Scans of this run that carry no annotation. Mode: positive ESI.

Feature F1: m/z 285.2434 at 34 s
M/Z  Abundance
64.0276  6
77.0227  4
164.9192  100
164.9294  33
228.9318  9
234.1611  5
239.0753  5
266.8665  11

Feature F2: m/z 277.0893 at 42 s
M/Z  Abundance
115.0371  1
121.0648  1
164.9205  1
176.0920  1
185.0417  1
217.0868  1
217.1229  1
231.1017  1
231.1382  1
233.1291  1
235.1681  2
249.1257  1
259.1111  2
277.0900  100

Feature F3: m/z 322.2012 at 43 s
M/Z  Abundance
58.0274  1
107.8639  1
173.1907  1
179.9459  1
209.1659  1
221.1017  1
258.0748  1
276.0877  1
298.8263  1
304.0820  2
304.1234  3
304.1577  1
305.1127  2
322.2012  100

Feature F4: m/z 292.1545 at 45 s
M/Z  Abundance
82.8719  2
89.0357  2
188.9246  5
221.0411  2
222.1644  2
224.0138  2
234.0417  2
250.1503  2
255.8134  2
257.7208  2
268.8910  4
274.1093  3
274.1454  2
292.1554  100

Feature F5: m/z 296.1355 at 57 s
M/Z  Abundance
176.1271  1
180.1015  6
190.1066  1
250.0699  1
278.0628  1
278.0980  2
278.1418  1
279.0950  1
296.1335  100

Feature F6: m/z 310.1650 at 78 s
M/Z  Abundance
86.0960  20
247.1090  8
248.0926  8
249.1239  9
251.1018  9
265.1194  23
266.1040  7
267.1351  12
275.1017  11
276.0870  10
293.0799  12
293.1141  100
293.1599  27
294.0957  18

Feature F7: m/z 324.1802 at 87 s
M/Z  Abundance
237.1115  8
261.0875  9
261.1241  7
263.1026  8
265.1192  8
279.0988  17
279.1323  14
280.1174  7
289.0819  8
289.1174  17
307.0921  34
307.1284  100
308.0753  9
308.1124  13

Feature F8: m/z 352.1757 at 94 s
M/Z  Abundance
70.0651  10
192.1223  18
193.1257  17
289.1179  14
291.0971  9
291.1338  17
293.1118  18
307.0965  25
307.1245  23
317.0768  10
317.1119  26
335.0858  33
335.1231  100
336.1066  21

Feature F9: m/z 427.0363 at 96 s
M/Z  Abundance
212.0549  3
213.0871  3
241.1170  4
244.0812  4
253.1177  2
257.0772  3
269.1125  72
271.1282  28
283.1284  3
285.1073  5
299.1231  13
300.1312  5
363.1163  3
427.0351  100

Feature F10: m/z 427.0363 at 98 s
M/Z  Abundance
212.0545  3
213.0867  3
241.1175  4
244.0810  4
253.1181  3
257.0753  3
269.1126  70
271.1281  29
283.1269  3
285.1075  6
299.1229  11
300.1304  5
409.1199  3
427.0350  100

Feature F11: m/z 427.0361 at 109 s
M/Z  Abundance
212.0550  3
213.0870  4
241.1174  4
244.0808  4
253.1180  3
257.0759  2
269.1128  71
271.1283  29
283.1284  3
285.1077  5
299.1230  11
300.1312  5
409.1225  2
427.0353  100

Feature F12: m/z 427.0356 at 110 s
M/Z  Abundance
213.0867  3
239.1013  3
241.1183  4
244.0803  4
253.1164  3
269.1127  75
271.1284  29
283.1277  3
285.1071  6
299.1229  13
300.1312  5
391.1074  2
409.1209  4
427.0352  100

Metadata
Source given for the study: environmental samples
Mass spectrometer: LTQ Orbitrap Elite
Material: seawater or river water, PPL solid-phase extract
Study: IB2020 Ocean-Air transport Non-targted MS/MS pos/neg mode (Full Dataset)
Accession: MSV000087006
